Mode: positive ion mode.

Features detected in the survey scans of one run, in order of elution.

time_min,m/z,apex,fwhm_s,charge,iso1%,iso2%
16.49,657.540,3.9e1,5,-,-,-
16.49,717.565,3.6e1,5,-,-,-
16.50,591.499,3.9e1,9,-,-,-
16.51,108.907,9.3e1,36,-,-,-
16.52,656.536,8.4e1,7,-,-,-
16.52,170.096,3.4e1,15,-,-,-
16.52,579.258,1.1e2,4,-,-,-
16.52,146.986,3.1e1,3,-,-,-
16.54,638.293,5.4e1,5,-,-,-
16.56,762.524,7.7e1,5,-,-,-
16.56,391.289,4.3e1,4,-,-,-
16.57,762.513,7.7e1,5,1,45,44
16.57,583.437,6.3e1,5,-,-,-
16.57,435.149,5.6e1,5,-,-,-
16.57,568.476,5.4e1,5,-,-,-
16.57,190.958,3.1e1,6,-,-,-
16.57,435.152,5.4e1,5,-,-,-
16.57,144.986,4.7e1,7,-,-,-
16.57,529.400,3.3e1,6,-,-,-
16.57,584.448,3.0e1,6,-,-,-
16.58,524.456,3.7e1,4,1,38,-
16.58,932.626,3.5e1,11,-,-,-
16.59,437.154,5.6e1,5,-,-,-
16.59,654.279,3.4e1,3,-,-,-
16.63,655.284,4.1e1,7,1,45,-
16.64,142.098,4.7e1,18,-,-,-
16.64,610.307,3.2e1,5,-,-,-
16.65,377.219,1.1e2,7,1,32,-
16.65,771.440,3.7e1,3,-,-,-
16.66,571.441,1.0e2,4,1,45,-
16.66,639.290,4.5e1,9,-,-,-
16.67,609.299,1.2e2,18,-,-,-
16.67,167.035,8.6e1,5,-,-,-
16.67,261.148,4.1e1,5,-,-,-
16.68,393.296,1.1e2,4,1,30,-
16.69,129.055,6.0e1,5,-,-,-
16.69,111.046,3.9e1,3,-,-,-
16.70,259.191,8.5e1,5,1,15,-
16.70,241.180,3.0e1,5,-,-,-
16.71,142.100,4.4e1,5,-,-,-
16.71,622.273,3.6e1,10,-,-,-
16.71,700.580,3.4e1,8,-,-,-
16.72,637.295,5.1e1,4,-,-,-
16.74,188.961,3.7e1,13,-,-,-
16.85,102.075,7.6e1,35,-,-,-
16.86,401.340,4.3e1,4,-,-,-
16.88,559.438,1.2e2,4,-,-,-
16.89,560.449,5.5e1,4,-,-,-
16.89,743.476,4.3e1,2,-,-,-
16.90,610.192,6.4e1,5,-,-,-
16.90,589.485,3.9e1,5,-,-,-
16.93,658.426,9.0e1,4,-,-,-
16.93,720.428,6.7e1,4,-,-,-
16.93,760.456,5.6e1,3,-,-,-
16.93,103.957,4.8e1,17,-,-,-
16.93,744.445,3.0e1,2,-,-,-
16.94,767.533,8.7e1,3,-,-,-
16.94,787.472,7.6e1,4,-,-,-
16.95,831.575,1.2e2,4,-,-,-
16.95,778.550,9.1e1,3,-,-,-
16.95,353.264,3.6e1,5,-,-,-
16.95,462.329,3.3e1,4,-,-,-
16.95,429.376,3.2e1,6,-,-,-
16.95,730.504,6.2e1,4,-,-,-
16.95,926.590,5.7e1,6,-,-,-
16.95,475.341,5.3e1,6,-,-,-
16.95,489.357,3.3e1,6,-,-,-
16.95,463.337,3.1e1,6,-,-,-
16.95,429.365,3.0e1,5,-,-,-
16.96,515.371,6.6e1,5,-,-,-
16.96,775.489,3.1e1,7,-,-,-
16.97,848.589,1.3e2,4,1,50,-
16.97,847.574,1.0e2,5,-,-,-
16.97,826.553,1.0e2,6,-,-,-
16.97,583.434,6.2e1,3,-,-,-
16.97,835.572,4.7e1,5,-,-,-
16.97,595.444,3.5e1,4,-,-,-
16.97,305.212,3.2e1,6,-,-,-
16.98,308.230,1.3e2,6,-,-,-
16.98,834.579,1.2e2,4,1,51,-
16.98,309.236,5.9e1,7,-,-,-
16.98,613.447,4.7e1,4,-,-,-
16.98,333.239,3.2e1,4,-,-,-
16.98,503.369,3.0e1,5,-,-,-
16.99,729.500,1.2e2,7,-,-,-
16.99,778.555,8.5e1,5,-,-,-
16.99,583.444,5.7e1,7,-,-,-
16.99,469.281,4.4e1,5,-,-,-
17.00,729.492,1.3e2,6,-,-,-
17.00,1084.851,8.4e1,4,1,70,-
17.00,747.510,8.3e1,9,-,-,-
17.00,333.243,3.3e1,5,-,-,-
17.01,771.509,6.0e1,5,-,-,-
17.01,340.352,1.0e2,4,-,-,-
17.01,810.537,7.2e1,4,-,-,-
17.01,771.494,6.2e1,3,-,-,-
17.01,605.370,5.3e1,7,-,-,-
17.01,836.555,4.3e1,4,-,-,-
17.01,477.334,3.4e1,4,-,-,-
17.01,748.503,3.3e1,4,-,-,-
17.02,786.472,1.2e2,7,-,-,-
17.02,461.327,9.5e1,9,-,-,-
17.02,810.546,8.9e1,9,-,-,-
17.02,703.424,6.2e1,5,-,-,-
17.02,321.318,4.1e1,4,-,-,-
17.02,645.406,4.1e1,9,1,55,-
17.02,543.398,3.7e1,8,-,-,-
17.02,685.438,3.6e1,8,-,-,-
17.02,679.361,3.0e1,3,-,-,-
17.03,658.418,9.1e1,5,-,-,-
17.03,542.396,5.4e1,9,-,-,-
17.03,663.399,3.7e1,4,-,-,-
17.03,744.445,3.1e1,3,-,-,-
17.04,952.607,1.2e2,6,1,55,-
17.04,720.421,8.0e1,5,-,-,-
17.04,760.443,5.4e1,4,-,-,-
17.04,732.469,4.2e1,2,-,-,-
17.04,772.482,3.5e1,4,-,-,-
17.04,536.162,3.4e1,3,-,-,-
17.04,808.567,3.3e1,3,-,-,-
17.05,606.284,1.3e2,8,-,-,-
17.06,606.292,1.3e2,6,-,-,-
17.06,610.188,6.9e1,4,-,-,-
17.06,182.193,3.6e1,8,-,-,-
17.09,609.297,6.4e1,13,-,-,-
17.09,144.984,5.7e1,30,-,-,-
17.09,518.298,5.5e1,4,-,-,-
17.10,928.584,1.1e2,10,1,65,22
17.11,757.534,3.4e1,4,-,-,-
17.12,569.420,8.3e1,3,-,-,-
17.12,952.594,4.1e1,3,-,-,-
17.12,146.982,3.6e1,8,-,-,-
17.12,849.509,3.0e1,6,-,-,-
17.12,570.436,4.8e1,4,1,46,-
17.12,190.960,3.5e1,9,-,-,-
17.12,337.272,3.4e1,7,-,-,-
17.13,236.965,3.7e1,8,-,-,-
17.14,391.285,1.1e2,13,1,35,-
17.14,980.641,5.8e1,11,1,66,-
17.14,371.316,5.2e1,7,1,29,-
17.15,975.553,1.2e2,18,1,64,-
17.15,595.476,1.1e2,11,1,45,-
17.15,489.353,6.3e1,4,-,-,-
17.15,429.369,6.2e1,4,-,-,-
17.15,961.589,4.5e1,17,-,-,-
17.15,616.481,4.1e1,6,-,-,-
17.15,125.133,3.8e1,4,-,-,-
17.15,893.496,3.5e1,3,-,-,-
17.15,933.516,3.5e1,4,-,-,-
17.16,111.118,9.2e1,4,-,-,-
17.16,445.373,5.6e1,4,-,-,-
17.16,149.025,4.5e1,12,-,-,-
17.16,109.103,3.4e1,4,-,-,-
17.17,419.317,1.1e2,7,1,30,-
17.17,142.098,6.3e1,7,-,-,-
17.17,766.548,3.4e1,3,-,-,-
17.17,960.582,1.2e2,10,-,-,-
17.17,267.268,6.9e1,4,-,-,-
17.17,977.556,4.5e1,5,-,-,-
17.17,1044.511,4.5e1,7,-,-,-
17.17,982.647,4.4e1,12,-,-,-
17.17,182.190,3.5e1,4,-,-,-
17.18,1045.498,7.7e1,17,1,58,-
17.18,1043.492,6.7e1,17,-,-,-
17.18,489.360,6.4e1,15,-,-,-
17.18,570.435,3.9e1,6,-,-,-
17.19,234.965,4.7e1,15,-,-,-
17.19,337.275,4.1e1,3,-,-,-
17.20,484.385,3.1e1,8,-,-,-
17.23,775.540,3.8e1,10,1,40,-
17.23,530.390,3.4e1,11,-,-,-
17.23,770.588,1.0e2,4,1,59,-
17.23,337.272,5.0e1,2,-,-,-
17.23,591.505,4.9e1,5,-,-,-
17.24,573.485,4.4e1,7,-,-,-
17.24,591.495,3.9e1,8,-,-,-
17.24,616.488,3.2e1,7,-,-,-
17.24,933.546,3.2e1,4,-,-,-
17.26,960.576,7.6e1,10,-,-,-
17.26,587.457,4.6e1,5,-,-,-
17.27,569.425,8.3e1,10,-,-,-
17.28,529.392,7.6e1,22,-,-,-
17.28,327.253,5.9e1,4,-,-,-
17.28,108.907,9.6e1,39,-,-,-
17.29,928.574,1.3e2,15,-,-,-
17.30,585.448,7.3e1,8,-,-,-
17.30,236.965,3.3e1,7,-,-,-
17.31,102.078,7.5e1,14,-,-,-
17.32,188.959,5.3e1,21,-,-,-
17.32,893.507,3.8e1,8,-,-,-
17.32,771.593,3.7e1,6,-,-,-
17.33,529.385,6.1e1,6,-,-,-
17.33,853.471,3.6e1,4,-,-,-
17.34,106.908,9.8e1,48,-,-,-
17.34,190.959,4.7e1,23,-,-,-
17.35,889.544,4.3e1,22,-,-,-
17.36,764.543,9.7e1,9,1,57,-
17.36,663.464,6.8e1,4,-,-,-
17.37,763.533,6.4e1,5,-,-,-
17.37,975.561,5.4e1,6,-,-,-
